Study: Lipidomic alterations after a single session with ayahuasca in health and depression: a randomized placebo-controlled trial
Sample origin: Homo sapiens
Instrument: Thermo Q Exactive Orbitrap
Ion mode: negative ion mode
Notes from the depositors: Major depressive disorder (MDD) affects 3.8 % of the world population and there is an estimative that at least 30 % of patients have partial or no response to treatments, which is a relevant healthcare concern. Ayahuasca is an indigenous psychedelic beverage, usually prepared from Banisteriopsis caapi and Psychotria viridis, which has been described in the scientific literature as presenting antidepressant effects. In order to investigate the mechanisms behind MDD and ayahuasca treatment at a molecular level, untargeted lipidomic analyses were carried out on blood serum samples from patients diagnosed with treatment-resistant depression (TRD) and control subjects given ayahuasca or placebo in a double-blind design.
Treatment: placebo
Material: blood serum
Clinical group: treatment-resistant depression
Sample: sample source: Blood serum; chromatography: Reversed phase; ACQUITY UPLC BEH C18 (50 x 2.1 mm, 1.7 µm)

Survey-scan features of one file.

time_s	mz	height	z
634	487.2905	2.6e5	-
634	338.9134	2.6e5	-
634	241.1446	2.3e5	-
634	621.4740	4.4e5	-
634	494.8993	4.0e5	-
634	531.2843	3.6e5	-
634	294.8885	3.2e5	-
634	792.5743	3.2e5	-
634	711.3426	3.1e5	-
634	252.9788	3.0e5	-
634	816.5769	2.8e5	-
634	275.0264	2.7e5	-
634	403.1972	2.4e5	-
634	304.9644	2.1e5	-
634	314.8736	2.0e5	-
634	366.2704	2.0e5	-
634	465.0387	2.0e5	-
635	476.9845	4.4e5	-
635	185.1183	3.1e5	-
635	287.0447	2.7e5	-
635	500.9164	2.6e5	-
635	471.2911	2.4e5	-
635	568.9480	1.8e5	-
636	204.0000	2.6e5	-
636	334.9386	2.4e5	-
637	372.8864	3.2e5	-
637	375.2938	2.9e5	-
637	229.1080	2.5e5	-
637	287.1141	2.3e5	-
638	483.2636	4.7e5	-
638	711.3043	3.9e5	-
638	675.5208	3.5e5	-
638	545.4580	3.3e5	-
638	328.8847	3.2e5	-
638	459.3276	3.1e5	-
638	228.0452	2.9e5	-
638	216.0044	2.6e5	-
638	254.9067	2.3e5	-
639	237.9928	4.7e5	-
639	581.4346	4.2e5	-
639	563.2754	2.9e5	-
639	795.5511	2.7e5	-
639	807.3342	2.6e5	-
639	709.3453	2.6e5	-
639	331.1765	2.3e5	-
639	643.5551	3.4e5	-
639	670.5745	2.9e5	-
640	574.9657	4.4e5	-
640	141.0115	4.1e5	-
640	167.9317	3.6e5	-
640	396.9832	3.5e5	-
640	306.0267	3.4e5	-
640	769.3674	3.2e5	-
640	608.4537	3.1e5	-
640	585.3319	3.1e5	-
640	245.1031	2.7e5	-
641	750.3045	3.7e5	-
641	726.2852	3.0e5	-
641	442.9800	3.0e5	-
641	492.9625	2.7e5	-
641	447.3336	2.6e5	-
641	675.3483	2.5e5	-
641	204.0000	2.4e5	-
642	688.3108	4.7e5	-
642	982.5983	4.2e5	-
642	471.2815	3.0e5	-
642	703.6608	2.7e5	-
642	362.9821	2.6e5	-
642	217.0170	2.6e5	-
642	141.0615	2.4e5	-
642	141.0244	2.4e5	-
642	686.5695	2.0e5	-
642	801.3023	1.6e5	-
642	612.3672	3.7e5	-
642	561.3264	3.5e5	-
642	297.0081	2.9e5	-
642	183.0331	2.8e5	-
642	389.1821	2.7e5	-
642	397.9311	2.5e5	-
642	198.9757	2.3e5	-
642	843.3107	2.3e5	-
643	472.9168	3.0e5	-
644	705.6762	3.6e5	-
644	478.9341	3.3e5	-
644	457.9992	2.9e5	-
644	203.0298	2.9e5	-
644	235.9536	2.0e5	-
644	551.3630	4.8e5	-
644	838.3279	4.7e5	1
644	355.0107	4.2e5	-
644	301.0778	2.4e5	-
644	242.1762	2.4e5	-
644	897.3481	1.9e5	-
645	511.3308	3.8e5	-
645	216.9890	2.7e5	-
645	378.9854	2.4e5	-
645	217.0880	2.4e5	-
645	358.9620	2.0e5	-
646	275.1504	2.6e5	-
646	216.9178	2.3e5	-
